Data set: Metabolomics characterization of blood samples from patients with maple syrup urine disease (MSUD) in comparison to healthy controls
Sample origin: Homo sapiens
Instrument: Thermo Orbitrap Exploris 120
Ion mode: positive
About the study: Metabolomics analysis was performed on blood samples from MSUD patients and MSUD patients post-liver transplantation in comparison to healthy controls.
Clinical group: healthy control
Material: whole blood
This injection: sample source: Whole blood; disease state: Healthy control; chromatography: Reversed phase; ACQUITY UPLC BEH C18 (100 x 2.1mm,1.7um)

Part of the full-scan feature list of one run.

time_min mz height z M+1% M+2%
1.06 73.2748 1.0e5 - - -
1.07 632.1328 7.4e5 2 66 -
1.07 269.5671 6.3e5 - - -
1.07 84.0439 3.7e5 - - -
1.07 327.0544 3.1e5 - - -
1.07 68.3510 2.8e5 - - -
1.07 306.0758 2.5e5 - - -
1.07 625.1390 2.4e5 - - -
1.07 153.2905 2.2e5 - - -
1.07 264.1448 1.9e5 - - -
1.07 676.2787 1.7e5 - - -
1.07 321.0886 1.7e5 - - -
1.07 76.0393 1.4e5 - - -
1.07 298.5700 1.2e6 - - -
1.07 319.0623 6.2e5 - - -
1.07 307.5683 5.4e5 - - -
1.07 89.5068 3.2e5 - - -
1.07 669.0794 2.7e5 1 52 -
1.07 276.5649 1.9e5 - - -
1.07 309.0785 8.5e5 2 26 -
1.07 249.0540 3.5e5 - - -
1.07 492.9742 2.9e5 - - -
1.07 938.2092 2.7e5 - - -
1.07 309.5851 2.5e5 - - -
1.07 303.0314 2.5e5 - - -
1.07 310.0864 2.1e5 - - -
1.07 299.5682 1.3e5 - - -
1.07 946.6932 1.2e5 - - -
1.08 616.1573 1.3e6 - - -
1.08 322.0772 7.0e5 - - -
1.08 339.0561 6.3e5 - - -
1.08 311.5436 5.9e5 2 42 -
1.08 333.5390 5.4e5 - - -
1.08 364.1172 5.3e5 - - -
1.08 336.0405 4.6e5 2 52 -
1.08 76.7704 3.7e5 - - -
1.08 191.0485 3.6e5 - - -
1.08 587.5383 3.3e5 - - -
1.08 640.6159 2.8e5 - - -
1.08 666.0712 2.8e5 - - -
1.08 958.1618 2.7e5 - - -
1.08 172.9773 2.3e5 - - -
1.08 381.0896 2.2e5 - - -
1.08 318.5688 1.4e5 - - -
1.08 270.0691 1.4e5 - - -
1.08 243.0433 1.3e5 - - -
1.08 88.0758 1.2e5 - - -
1.08 130.0498 1.5e6 - - -
1.08 466.5186 7.8e5 - - -
1.08 355.0740 4.3e5 - - -
1.08 667.0784 3.4e5 - - -
1.08 299.0719 2.8e5 - - -
1.08 245.0591 2.4e5 - - -
1.08 440.0629 2.3e5 - - -
1.08 498.5575 2.1e5 - - -
1.08 131.1180 1.1e5 - - -
1.09 501.9798 3.6e5 - - -
1.09 83.5360 2.0e5 - - -
1.09 671.0751 1.2e5 - - -
1.09 479.5844 9.4e5 - - -
1.09 318.0675 4.6e5 - - -
1.09 231.0839 2.6e5 - - -
1.09 108.5177 2.6e5 - - -
1.09 467.0203 2.1e5 - - -
1.09 319.5638 1.6e5 - - -
1.09 131.9744 1.2e5 - - -
1.09 493.4767 1.2e5 - - -
1.09 186.0760 1.2e5 - - -
1.09 712.1297 1.1e5 - - -
1.10 307.5744 8.7e5 - - -
1.10 99.5313 7.4e5 - - -
1.10 298.0780 3.0e5 - - -
1.10 317.0843 2.3e5 - - -
1.10 83.0380 1.6e5 - - -
1.10 217.1182 1.2e5 - - -
1.10 332.0568 1.1e5 - - -
1.10 94.0452 1.0e5 - - -
1.10 362.1000 4.5e5 - - -
1.10 83.0857 1.4e5 - - -
1.11 130.0499 9.7e5 - - -
1.11 326.5583 6.9e5 - - -
1.11 248.1493 4.9e5 - - -
1.11 182.9851 4.3e5 - - -
1.11 226.0839 2.7e5 - - -
1.11 131.9037 1.8e5 - - -
1.11 73.0648 1.6e5 - - -
1.11 880.1213 1.3e5 - - -
1.11 182.9618 1.1e5 - - -
1.11 198.0526 1.6e5 - - -
1.11 459.0363 1.5e5 - - -
1.11 98.0137 1.3e5 - - -
1.11 636.1451 1.1e5 - - -
1.11 79.5195 1.1e5 - - -
1.12 181.0260 5.1e5 - - -
1.12 307.5956 4.7e5 - - -
1.12 158.0029 2.3e5 - - -
1.12 195.9934 1.2e5 - - -
1.12 100.0141 1.1e5 - - -
1.12 221.0921 3.5e5 - - -
1.12 143.9968 3.1e5 - - -
1.12 289.9661 1.7e5 - - -
1.12 480.5853 1.2e5 - - -
1.12 307.0201 1.2e5 - - -
1.12 163.0601 1.1e5 - - -
1.13 260.1605 3.7e5 - - -
1.13 282.2791 1.2e5 - - -
1.13 247.1289 4.2e5 - - -
1.13 169.0971 2.8e5 - - -
1.14 350.1210 1.1e6 - - -
1.14 130.0499 5.4e5 - - -
1.14 269.1609 3.8e5 - - -
1.14 293.0869 1.9e5 - - -
1.14 182.0761 1.6e5 - - -
1.14 237.4314 1.6e5 - - -
1.14 503.5374 1.3e5 - - -
1.14 351.5274 1.3e5 - - -
1.14 245.9356 1.2e5 - - -
1.14 88.0758 1.1e5 - - -
1.14 232.1292 2.6e5 - - -
1.15 118.0864 8.0e5 - - -
1.15 351.1135 4.2e5 - - -
1.15 351.1220 1.4e5 - - -
1.16 130.9047 1.3e5 - - -
1.16 84.0809 1.1e6 - - -
1.16 359.1068 6.4e5 2 34 -
1.16 233.1132 3.9e5 - - -
1.16 350.1150 1.2e5 - - -
1.17 132.1020 1.0e6 - - -
1.17 130.9666 1.9e5 - - -
1.17 113.9638 2.3e5 - - -
1.18 159.9692 5.5e5 - - -
1.18 233.1496 1.9e5 - - -
1.18 344.1470 1.3e5 - - -
1.19 307.0741 1.2e6 - - -
1.19 293.0895 2.4e5 - - -
1.19 380.1123 2.1e5 - - -
1.19 293.0874 1.8e5 - - -
1.19 508.0033 1.1e5 - - -
1.20 118.0864 7.2e5 - - -
1.20 308.5869 4.8e5 - - -
1.20 246.1448 1.5e5 - - -
1.20 114.0551 1.1e5 - - -
1.20 155.0815 3.1e5 - - -
1.21 205.0642 4.8e5 1 11 -
1.21 171.1128 4.1e5 - - -
1.21 90.0551 2.0e5 - - -
1.22 307.5962 1.5e5 - - -
1.22 71.0290 1.3e5 - - -
1.22 84.9598 1.2e5 - - -
1.23 69.0698 2.5e5 - - -
1.23 360.9047 1.2e5 - - -
1.23 175.0313 3.1e5 - - -
1.23 312.1209 1.2e5 - - -
1.23 472.0983 1.1e5 - - -
1.23 480.1491 1.1e5 - - -
1.24 477.1041 1.5e5 1 35 -
1.24 249.6315 1.2e5 - - -
1.24 87.0442 1.0e5 - - -
1.24 398.0612 1.6e5 - - -
1.25 158.9614 1.4e6 - - -
1.25 133.0990 2.9e5 - - -
1.25 130.0500 2.1e5 - - -
1.25 534.3276 2.8e5 1 44 -
1.25 383.0769 1.8e5 2 40 -
1.26 159.9692 5.1e5 - - -
1.26 223.5228 1.2e5 - - -
1.27 132.1053 3.0e5 - - -
1.27 336.6094 1.1e5 - - -
1.27 88.0233 6.9e5 - - -
1.27 235.9325 2.1e5 - - -
1.27 175.1077 1.7e5 - - -
1.27 132.0660 1.1e5 - - -
1.28 185.9834 4.1e5 - - -
1.29 128.0194 3.0e5 - - -
1.29 219.1340 2.7e5 - - -
1.30 322.1067 3.9e5 1 20 -
1.30 141.9586 1.0e6 - - -
1.30 338.1015 1.4e5 - - -
1.31 84.0809 1.1e6 - - -
1.31 70.0125 7.1e5 - - -
1.31 366.1329 1.1e5 - - -
1.32 247.1288 3.3e5 1 11 -
1.32 314.0909 1.6e5 2 34 -
1.32 344.1016 1.4e5 - - -
1.32 237.4317 1.1e5 2 50 -
1.32 186.9810 5.1e5 - - -
1.32 343.0938 1.2e5 - - -
1.33 171.1492 2.2e5 - - -
1.33 202.1073 1.6e5 - - -
1.33 99.5124 1.1e6 - - -
1.33 74.0964 6.1e5 - - -
1.33 159.9692 5.8e5 - - -
1.33 166.0260 1.5e5 - - -
1.34 184.9855 1.3e6 - - -
1.34 223.9884 3.4e5 - - -
1.34 144.9569 3.9e5 - - -
1.35 236.9302 1.2e6 - - -
1.35 186.9562 8.4e5 - - -
1.35 176.9719 5.6e5 - - -
1.35 81.5206 4.1e5 - - -
1.35 176.0376 4.0e5 - - -
1.37 329.0963 1.5e5 - - -
1.38 534.3276 3.0e5 1 34 -
1.38 472.0981 2.5e5 - - -
1.38 154.0839 1.3e5 - - -
1.38 398.0612 4.8e5 1 9 -
1.38 477.1041 2.9e5 1 24 -
1.38 311.1238 1.6e5 - - -
1.38 362.9853 1.2e5 - - -
1.39 87.1000 1.3e6 - - -
1.39 480.1491 1.9e5 - - -
1.39 184.9855 1.1e6 - - -
1.39 361.2222 1.5e5 - - -
1.40 202.0714 1.1e5 - - -
1.41 262.1285 1.2e5 - - -
1.41 477.8322 1.6e5 - - -
1.43 337.8886 2.0e5 - - -
1.43 379.1044 1.5e5 - - -
1.44 454.8162 2.8e5 - - -
1.45 140.9958 2.2e5 - - -
1.45 288.9486 2.0e5 - - -
1.45 148.9771 2.5e5 - - -
1.45 336.6094 1.1e5 - - -
1.47 184.9855 1.3e6 - - -
1.48 123.0555 6.0e5 - - -
1.48 143.9590 3.0e5 - - -
1.48 118.9428 1.4e5 - - -
1.48 99.5124 9.4e5 - - -
1.50 135.9454 3.9e5 - - -
1.50 162.9674 3.5e5 - - -
1.50 237.4316 1.1e5 2 25 -
1.50 184.9855 1.3e6 - - -
1.50 186.9562 1.0e6 - - -
1.50 163.9650 2.0e5 - - -
1.50 145.9545 1.5e5 - - -
1.51 293.0876 1.8e5 - - -
1.52 209.9641 1.2e5 - - -
1.52 232.9802 3.0e5 - - -
1.52 349.0176 1.8e5 - - -
1.53 268.1041 2.7e5 1 13 -
1.53 344.0140 1.1e5 - - -
1.53 293.1088 2.7e5 1 9 -
1.53 307.0735 1.1e5 - - -
1.54 428.0367 1.1e6 1 10 3
1.54 293.0882 2.4e5 - - -
1.54 606.0849 1.5e5 - - -
1.55 176.9719 6.7e5 - - -
1.55 448.2906 3.0e5 - - -
1.55 526.9538 1.8e5 - - -
1.55 560.0792 1.6e5 - - -
1.55 347.0121 1.5e5 - - -
1.55 425.2147 1.4e5 - - -
1.55 136.0619 1.3e5 - - -
1.55 118.0864 8.2e5 - - -
1.55 365.8834 5.9e5 - - -
1.55 123.0555 5.7e5 1 8 -
1.55 482.8111 4.9e5 - - -
1.55 161.9696 4.7e5 - - -
1.55 200.9723 4.3e5 - - -
1.55 204.9668 2.4e5 - - -
1.55 181.9508 2.2e5 - - -
1.55 578.9253 1.6e5 - - -
1.55 84.0445 1.3e5 - - -
1.56 606.9204 9.3e5 - - -
1.56 74.0964 6.3e5 - - -
1.56 163.9403 4.7e5 - - -
1.56 114.9717 2.8e5 - - -
1.56 153.9559 2.2e5 - - -
1.56 156.9660 1.4e5 - - -
1.56 199.9881 1.1e5 - - -
1.56 372.5449 7.5e5 - - -
1.57 216.6263 1.5e6 - - -
1.57 371.6431 1.4e6 2 38 -
1.57 427.2246 1.2e6 - - -
1.57 392.1303 9.1e5 2 41 -
1.57 375.6070 8.5e5 - - -
1.57 227.4903 8.5e5 - - -
1.57 378.1143 8.4e5 - - -
1.57 390.6121 6.4e5 - - -
1.57 188.6145 6.2e5 - - -
1.57 414.9064 5.5e5 3 77 -
1.57 377.1004 4.3e5 - - -
1.57 363.1769 3.9e5 - - -
1.57 208.6288 3.6e5 - - -
1.57 338.1009 3.1e5 - - -
1.57 310.1761 1.5e6 - - -
1.57 438.5853 1.5e6 3 80 -
1.57 475.1494 1.4e6 - - -
1.57 297.1682 1.4e6 2 25 -
1.57 189.1233 1.2e6 - - -
1.57 203.0814 1.1e6 - - -
1.57 223.1077 1.1e6 - - -
1.57 411.6175 1.1e6 2 43 -
1.57 480.1647 1.0e6 - - -
1.57 281.1131 1.0e6 - - -
1.57 378.1327 9.8e5 - - -
1.57 162.0584 9.5e5 - - -
1.57 612.1279 9.1e5 - - -
1.57 382.1794 8.7e5 - - -
1.57 270.1448 8.3e5 - - -
1.57 491.1443 8.0e5 - - -
1.57 138.0492 7.7e5 - - -
1.57 215.1390 7.6e5 - - -
1.57 167.0564 7.3e5 - - -
1.57 452.1698 7.3e5 - - -
1.57 362.1017 7.1e5 - - -
1.57 752.2233 6.8e5 - - -
1.57 249.0539 6.5e5 - - -
1.57 466.1127 6.5e5 - - -
1.57 364.1173 6.4e5 - - -
1.57 102.1280 6.2e5 - - -
1.57 461.1338 5.5e5 - - -
1.57 403.6201 5.5e5 - - -
1.57 416.1123 5.4e5 - - -
1.57 213.1233 5.2e5 - - -
1.57 352.1168 5.1e5 - - -
1.57 472.7560 5.1e5 - - -
1.57 138.0914 5.0e5 - - -
1.57 422.1227 4.9e5 - - -
1.57 180.1018 4.7e5 - - -
1.57 581.2491 4.6e5 - - -
1.57 378.0963 4.3e5 - - -
1.57 350.0513 4.1e5 - - -
1.57 490.2507 4.0e5 - - -
1.57 367.6094 3.8e5 - - -
1.57 301.6789 3.8e5 - - -
1.57 492.1649 3.4e5 - - -
1.57 253.6397 3.2e5 - - -
1.57 407.4560 3.1e5 - - -
1.57 154.0499 3.1e5 - - -
1.57 175.0865 3.1e5 - - -
1.57 182.0811 3.0e5 - - -
1.57 382.6148 2.9e5 - - -
1.57 428.1411 2.8e5 - - -
1.57 281.1494 2.7e5 - - -
1.57 464.1332 2.7e5 - - -
1.57 448.1388 2.0e5 - - -
1.58 404.1486 1.4e6 - - -
1.58 472.2403 1.3e6 - - -
1.58 340.6841 1.1e6 2 24 -
1.58 461.2490 1.1e6 3 56 -
1.58 235.6704 1.0e6 - - -
1.58 217.1547 9.3e5 - - -
1.58 194.1175 8.2e5 - - -
1.58 367.1498 7.9e5 - - -
1.58 273.6553 7.0e5 - - -
1.58 450.1540 7.0e5 - - -
1.58 885.9296 6.7e5 - - -
1.58 210.1124 6.3e5 - - -
1.58 279.1338 6.1e5 - - -
1.58 621.9452 6.0e5 - - -
1.58 334.1067 5.8e5 - - -
1.58 478.1854 5.2e5 - - -
1.58 436.1383 4.8e5 - - -
1.58 426.2487 4.4e5 - - -
1.58 244.6575 4.4e5 - - -
1.58 425.9978 4.3e5 - - -
1.58 244.6450 4.2e5 - - -
1.58 92.0291 3.8e5 - - -
1.58 144.0656 3.4e5 - - -
1.58 224.1282 2.9e5 - - -
1.58 536.1911 2.8e5 - - -
1.58 272.1604 2.8e5 - - -
1.58 168.0654 2.7e5 - - -
1.58 391.1223 2.4e5 - - -
1.58 238.1074 2.3e5 - - -
1.58 276.1631 2.2e5 - - -
1.58 230.0958 2.2e5 - - -
1.58 493.1961 2.2e5 - - -
1.58 271.1766 2.0e5 - - -
1.58 712.3633 1.4e6 - - -
1.58 621.0685 1.4e6 - - -
1.58 830.7552 1.4e6 3 76 -
1.58 167.0835 1.4e6 - - -
1.58 621.8204 1.3e6 - - -
1.58 309.1738 1.3e6 - - -
1.58 712.2200 1.3e6 - - -
1.58 217.1046 1.0e6 - - -
1.58 240.1019 9.7e5 - - -
1.58 830.5885 9.3e5 3 192 -
1.58 514.1336 9.2e5 - - -
1.58 103.0544 7.6e5 - - -
1.58 258.6098 6.9e5 - - -
1.58 711.9323 6.6e5 - - -
1.58 216.1230 6.6e5 - - -
1.58 360.2017 6.2e5 - - -
1.58 712.5059 5.7e5 - - -
1.58 100.5102 5.6e5 - - -
1.58 243.1704 5.5e5 - - -
1.58 78.8821 5.3e5 - - -
1.58 78.8980 4.8e5 - - -
1.58 482.2725 4.7e5 - - -
1.58 623.4433 4.6e5 - - -
1.58 92.0105 4.3e5 - - -
1.58 534.1753 4.0e5 - - -
1.58 712.6504 3.9e5 - - -
1.58 107.0494 3.3e5 - - -
1.58 300.1792 2.7e5 - - -
1.58 192.1382 2.4e5 - - -
1.58 183.1128 2.4e5 - - -
